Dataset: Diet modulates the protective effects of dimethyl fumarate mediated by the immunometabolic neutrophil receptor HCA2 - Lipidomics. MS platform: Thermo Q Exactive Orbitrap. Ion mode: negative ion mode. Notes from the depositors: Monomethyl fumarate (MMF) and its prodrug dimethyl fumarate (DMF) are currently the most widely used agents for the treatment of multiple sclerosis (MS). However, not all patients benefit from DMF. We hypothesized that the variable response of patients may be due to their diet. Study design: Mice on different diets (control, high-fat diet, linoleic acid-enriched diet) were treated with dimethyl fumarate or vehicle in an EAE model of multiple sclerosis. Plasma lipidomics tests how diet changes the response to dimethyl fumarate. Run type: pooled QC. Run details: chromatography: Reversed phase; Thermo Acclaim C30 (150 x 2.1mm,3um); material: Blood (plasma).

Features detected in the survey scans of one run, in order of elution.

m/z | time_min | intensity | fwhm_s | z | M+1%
772.3250 | 3.88 | 5.5e5 | 32 | - | -
1296.6896 | 3.88 | 5.5e5 | 24 | 1 | 47
1363.6739 | 3.88 | 4.2e5 | 14 | 1 | 72
361.1631 | 3.88 | 2.6e5 | 28 | - | -
1271.7228 | 3.88 | 1.6e5 | 22 | 1 | 77
1285.6572 | 3.88 | 1.4e5 | 9 | - | -
511.3027 | 3.88 | 1.4e5 | 11 | - | -
680.3759 | 3.88 | 1.3e5 | 9 | - | -
935.3466 | 3.88 | 9.7e4 | 9 | - | -
393.3008 | 3.88 | 7.1e4 | 7 | - | -
1217.6706 | 3.92 | 1.8e5 | 22 | 1 | 72
325.1840 | 3.92 | 1.3e5 | 57 | - | -
1819.0482 | 3.95 | 6.8e5 | 20 | 1 | 100
2342.4042 | 3.95 | 4.2e5 | 15 | 1 | 116
1203.7400 | 3.95 | 2.7e5 | 22 | - | -
585.3522 | 3.95 | 2.4e5 | 22 | - | -
1242.7169 | 3.95 | 2.1e5 | 15 | - | -
522.3194 | 3.95 | 2.0e5 | 15 | - | -
2410.3837 | 3.95 | 1.9e5 | 17 | 1 | 99
1741.0339 | 3.95 | 1.7e5 | 17 | - | -
1289.6697 | 3.95 | 1.6e5 | 22 | - | -
698.3191 | 3.95 | 1.5e5 | 19 | - | -
816.5402 | 3.95 | 1.5e5 | 20 | - | -
1311.6621 | 3.95 | 1.3e5 | 18 | 1 | 80
1259.6388 | 3.95 | 1.2e5 | 22 | - | -
706.3439 | 3.95 | 1.2e5 | 24 | - | -
610.3722 | 3.95 | 1.1e5 | 19 | - | -
1811.0156 | 3.95 | 9.2e4 | 14 | - | -
1245.6855 | 3.95 | 8.5e4 | 18 | - | -
558.3322 | 3.98 | 8.0e5 | 12 | 1 | 38
1105.7427 | 3.98 | 5.8e5 | 12 | 1 | 57
509.2890 | 3.98 | 5.1e5 | 12 | - | -
2797.7628 | 3.98 | 5.1e5 | 12 | 1 | 173
1081.6966 | 3.98 | 4.8e5 | 12 | 1 | 52
1135.7520 | 3.98 | 4.5e5 | 12 | 1 | 47
2866.7457 | 3.98 | 4.3e5 | 9 | - | -
1031.7059 | 3.98 | 4.2e5 | 8 | - | -
1605.0587 | 3.98 | 3.3e5 | 9 | 1 | 138
1149.6839 | 3.98 | 2.5e5 | 22 | 1 | 70
568.7209 | 3.98 | 2.3e5 | 15 | - | -
626.3215 | 3.98 | 2.2e5 | 24 | - | -
1914.0808 | 3.98 | 2.1e5 | 12 | 1 | 85
1673.0458 | 3.98 | 2.0e5 | 12 | 1 | 103
1727.1016 | 3.98 | 2.0e5 | 12 | - | -
1795.0819 | 3.98 | 1.9e5 | 17 | - | -
1700.0598 | 3.98 | 1.8e5 | 12 | - | -
303.2326 | 4.03 | 7.4e5 | 12 | - | -
1061.6777 | 4.03 | 6.6e5 | 11 | 1 | 48
1108.7152 | 4.03 | 3.0e5 | 12 | - | -
2050.3859 | 4.03 | 3.0e5 | 11 | - | -
1173.7280 | 4.03 | 2.4e5 | 12 | - | -
1458.7073 | 4.03 | 2.3e5 | 15 | 1 | 71
1390.7229 | 4.03 | 2.3e5 | 22 | 1 | 89
1175.6854 | 4.03 | 2.2e5 | 9 | 1 | 118
867.3597 | 4.03 | 2.2e5 | 22 | 1 | 78
1769.0475 | 4.03 | 1.7e5 | 15 | - | -
1241.7147 | 4.03 | 1.6e5 | 18 | - | -
341.9994 | 4.03 | 1.4e5 | 21 | - | -
1071.6601 | 4.08 | 5.7e5 | 16 | 1 | 57
1595.0220 | 4.08 | 5.2e5 | 14 | 1 | 61
568.3985 | 4.08 | 4.7e5 | 18 | - | -
1663.0105 | 4.08 | 2.5e5 | 15 | 1 | 109
1185.7291 | 4.08 | 2.5e5 | 15 | - | -
1888.0395 | 4.08 | 2.2e5 | 22 | - | -
309.2794 | 4.08 | 2.1e5 | 15 | - | -
1191.6499 | 4.08 | 2.0e5 | 12 | - | -
1221.6726 | 4.08 | 1.6e5 | 21 | - | -
1204.7441 | 4.08 | 1.4e5 | 18 | - | -
652.3232 | 4.08 | 1.2e5 | 20 | - | -
1309.7016 | 4.08 | 1.1e5 | 24 | - | -
548.2966 | 4.12 | 5.5e5 | 16 | 1 | 23
1139.6490 | 4.12 | 3.0e5 | 16 | - | -
537.4163 | 4.12 | 2.1e5 | 9 | - | -
1207.6358 | 4.12 | 1.9e5 | 7 | - | -
748.3634 | 4.12 | 1.0e5 | 9 | - | -
840.3138 | 4.17 | 2.7e5 | 8 | 1 | 40
908.3020 | 4.17 | 2.3e5 | 9 | 1 | 29
638.4053 | 4.17 | 1.6e5 | 8 | - | -
347.2206 | 4.17 | 1.6e5 | 6 | - | -
773.3296 | 4.17 | 1.5e5 | 10 | - | -
408.1610 | 4.17 | 1.2e5 | 6 | - | -
684.2731 | 4.17 | 8.8e4 | 6 | - | -
349.2422 | 4.17 | 8.4e4 | 8 | - | -
476.2786 | 4.17 | 7.2e4 | 8 | - | -
578.3832 | 4.17 | 7.1e4 | 8 | - | -
816.3529 | 4.17 | 6.8e4 | 8 | - | -
752.2608 | 4.17 | 6.3e4 | 8 | - | -
414.3391 | 4.17 | 4.8e4 | 17 | - | -
457.3180 | 4.17 | 4.7e4 | 6 | - | -
825.1103 | 4.20 | 4.8e5 | 9 | 1 | 42
976.2896 | 4.20 | 1.5e5 | 9 | - | -
797.1157 | 4.20 | 7.7e4 | 6 | - | -
952.3298 | 4.20 | 5.6e4 | 9 | - | -
1112.2643 | 4.20 | 5.6e4 | 11 | 1 | 33
409.3120 | 4.20 | 5.4e4 | 9 | - | -
1020.3158 | 4.20 | 4.2e4 | 6 | - | -
441.2043 | 4.22 | 2.2e5 | 8 | 1 | 28
990.3088 | 4.22 | 6.8e4 | 8 | - | -
842.1009 | 4.22 | 5.9e4 | 8 | 1 | 53
560.3742 | 4.22 | 5.6e4 | 11 | - | -
815.0812 | 4.22 | 4.4e4 | 6 | 1 | 51
1205.6697 | 4.22 | 3.7e4 | 8 | - | -
398.2348 | 4.25 | 5.3e5 | 8 | 1 | 28
754.0779 | 4.25 | 2.1e5 | 6 | 1 | 61
655.1623 | 4.25 | 1.5e5 | 8 | 1 | 61
744.0510 | 4.25 | 9.6e4 | 6 | 1 | 68
645.1330 | 4.25 | 5.9e4 | 6 | 1 | 49
752.1026 | 4.25 | 4.5e4 | 8 | - | -
583.2590 | 4.28 | 6.2e5 | 10 | 1 | 35
396.2194 | 4.28 | 3.1e5 | 9 | 1 | 25
492.3480 | 4.28 | 7.0e4 | 10 | 1 | 28
552.3697 | 4.28 | 5.6e4 | 10 | - | -
605.2413 | 4.30 | 1.8e5 | 10 | 1 | 35
859.5415 | 4.30 | 1.4e5 | 8 | 1 | 53
589.4500 | 4.30 | 1.3e5 | 13 | 1 | 40
627.2232 | 4.30 | 8.7e4 | 10 | 1 | 41
445.3338 | 4.30 | 8.0e4 | 21 | 1 | 29
649.2057 | 4.30 | 5.7e4 | 8 | 1 | 38
467.3160 | 4.30 | 3.7e4 | 15 | - | -
522.3239 | 4.33 | 1.5e5 | 10 | 1 | 30
329.2499 | 4.33 | 8.3e4 | 9 | 1 | 24
724.4871 | 4.36 | 1.8e5 | 9 | 1 | 42
535.3507 | 4.36 | 4.8e4 | 14 | 1 | 34
494.3640 | 4.39 | 5.3e5 | 9 | 1 | 25
554.3856 | 4.39 | 4.6e5 | 9 | 1 | 29
481.3012 | 4.39 | 3.8e5 | 9 | 1 | 27
463.2911 | 4.39 | 3.7e5 | 9 | 1 | 26
650.3689 | 4.39 | 2.1e5 | 11 | 1 | 33
981.1351 | 4.39 | 1.5e5 | 9 | 1 | 57
718.3567 | 4.39 | 1.5e5 | 11 | 1 | 34
297.2811 | 4.39 | 1.3e5 | 14 | 1 | 22
786.3445 | 4.39 | 1.1e5 | 11 | 1 | 38
491.3249 | 4.39 | 9.2e4 | 15 | 1 | 27
854.3321 | 4.39 | 8.0e4 | 11 | 1 | 43
998.1255 | 4.39 | 7.2e4 | 9 | 1 | 50
922.3208 | 4.39 | 6.7e4 | 11 | - | -
971.1062 | 4.39 | 5.1e4 | 9 | 1 | 51
507.3497 | 4.39 | 4.8e4 | 9 | - | -
622.3738 | 4.39 | 4.8e4 | 11 | 1 | 35
1058.2956 | 4.39 | 4.6e4 | 11 | - | -
690.3615 | 4.39 | 3.7e4 | 9 | - | -
464.3166 | 4.41 | 7.9e5 | 9 | 1 | 27
467.3761 | 4.41 | 1.6e5 | 11 | 1 | 31
489.3588 | 4.41 | 7.1e4 | 11 | 1 | 24
313.0799 | 4.41 | 6.3e4 | 11 | - | -
532.3045 | 4.41 | 6.1e4 | 9 | - | -
485.0711 | 4.41 | 5.0e4 | 11 | - | -
447.3101 | 4.41 | 3.9e4 | 11 | - | -
754.1571 | 4.45 | 6.9e4 | 9 | 1 | 63
727.1380 | 4.45 | 6.3e4 | 9 | 1 | 60
524.3385 | 4.45 | 5.7e4 | 9 | 1 | 20
836.0817 | 4.45 | 4.9e4 | 7 | 1 | 75
737.1667 | 4.45 | 4.5e4 | 7 | 1 | 71
297.0484 | 4.45 | 4.4e4 | 11 | - | -
781.1932 | 4.45 | 3.9e4 | 7 | 1 | 63
466.3332 | 4.48 | 3.3e5 | 10 | 1 | 29
494.3284 | 4.48 | 5.5e4 | 10 | 1 | 30
722.4665 | 4.51 | 1.4e5 | 11 | 1 | 37
776.5195 | 4.51 | 1.1e5 | 9 | 1 | 43
367.2869 | 4.51 | 5.6e4 | 31 | 1 | 28
299.2606 | 4.51 | 5.5e4 | 11 | - | -
974.5702 | 4.51 | 5.0e4 | 11 | 1 | 59
517.3920 | 4.51 | 4.8e4 | 43 | - | -
662.4441 | 4.51 | 4.0e4 | 13 | 1 | 41
447.3502 | 4.53 | 1.0e5 | 33 | 1 | 32
511.3491 | 4.53 | 5.5e4 | 10 | 1 | 30
1283.6499 | 4.53 | 5.3e4 | 8 | 1 | 63
483.7997 | 4.53 | 4.6e4 | 12 | - | -
469.3321 | 4.53 | 4.2e4 | 33 | - | -
469.7838 | 4.53 | 4.0e4 | 12 | - | -
648.4735 | 4.57 | 2.2e5 | 11 | 1 | 39
694.4795 | 4.57 | 1.1e5 | 10 | 1 | 43
591.4665 | 4.59 | 1.8e5 | 15 | 1 | 40
423.3292 | 4.59 | 1.7e5 | 10 | 1 | 29
452.2808 | 4.59 | 5.6e4 | 10 | - | -
670.4501 | 4.59 | 5.4e4 | 8 | 1 | 45
569.3051 | 4.59 | 5.0e4 | 15 | 1 | 30
684.4511 | 4.59 | 4.7e4 | 10 | 1 | 37
1332.7340 | 4.62 | 8.7e4 | 12 | 1 | 63
613.4490 | 4.62 | 5.1e4 | 13 | 1 | 42
463.2911 | 4.67 | 2.7e5 | 10 | 1 | 29
545.2945 | 4.67 | 6.7e4 | 10 | 1 | 31
485.3398 | 4.67 | 4.6e4 | 10 | - | -
655.4250 | 4.70 | 4.0e5 | 8 | 1 | 45
449.3656 | 4.70 | 2.3e5 | 14 | 1 | 31
967.5758 | 4.70 | 1.5e5 | 8 | 1 | 49
929.5840 | 4.70 | 1.2e5 | 19 | 1 | 68
1165.6897 | 4.70 | 1.0e5 | 10 | 1 | 77
323.2215 | 4.70 | 1.0e5 | 8 | 1 | 21
457.0849 | 4.70 | 9.0e4 | 43 | - | -
255.2340 | 4.70 | 8.1e4 | 8 | - | -
340.2123 | 4.70 | 8.1e4 | 8 | - | -
977.6054 | 4.70 | 4.8e4 | 8 | 1 | 56
381.1071 | 4.70 | 4.4e4 | 7 | - | -
696.4641 | 4.70 | 4.1e4 | 8 | 1 | 41
703.5091 | 4.70 | 4.0e4 | 10 | 1 | 40
478.2957 | 4.70 | 3.7e4 | 10 | - | -
588.9004 | 4.72 | 1.9e5 | 12 | 1 | 12
355.1596 | 4.72 | 1.6e5 | 7 | - | -
931.5981 | 4.72 | 1.2e5 | 10 | 1 | 60
